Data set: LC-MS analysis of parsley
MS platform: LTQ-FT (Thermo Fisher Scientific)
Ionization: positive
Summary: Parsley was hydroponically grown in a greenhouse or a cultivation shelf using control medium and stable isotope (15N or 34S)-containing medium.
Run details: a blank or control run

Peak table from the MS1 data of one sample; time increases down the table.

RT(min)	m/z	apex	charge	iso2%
101.98	690.6331	1.7e4	-	-
101.98	767.3050	1.3e4	-	-
102.01	581.5889	2.9e4	-	-
102.01	484.2758	1.0e4	-	-
102.05	442.0129	1.3e4	-	-
102.12	581.5782	3.0e4	-	-
102.12	649.9966	2.6e4	-	-
102.12	526.1915	2.5e4	-	-
102.12	613.8868	1.8e4	-	-
102.12	653.5729	1.7e4	-	-
102.12	552.5002	1.3e4	-	-
102.12	444.4050	1.2e4	-	-
102.12	409.2645	9.8e3	-	-
102.12	494.2966	9.7e3	-	-
102.15	667.6081	1.7e4	-	-
102.15	249.2061	1.4e4	-	-
102.15	441.9936	1.1e4	-	-
102.22	581.6027	2.9e4	-	-
102.22	480.4551	1.9e4	-	-
102.22	937.8638	1.3e4	-	-
102.22	604.4064	1.1e4	-	-
102.22	427.3783	9.9e3	-	-
102.26	468.2808	1.3e4	-	-
102.29	526.1985	2.2e4	-	-
102.29	702.2148	1.2e4	-	-
102.29	480.4918	1.1e4	-	-
102.32	650.0134	2.0e4	-	-
102.32	613.9012	1.6e4	-	-
102.32	736.6794	1.5e4	-	-
102.32	675.7514	1.3e4	-	-
102.32	480.4470	1.2e4	-	-
102.32	1004.5543	1.0e4	-	-
102.36	526.2119	2.4e4	-	-
102.36	422.2905	2.0e4	-	-
102.36	266.2327	1.9e4	-	-
102.36	526.2043	1.8e4	-	-
102.39	427.2460	1.6e4	-	-
102.43	612.6472	2.5e4	-	-
102.43	959.6795	2.2e4	-	-
102.43	249.2062	1.5e4	-	-
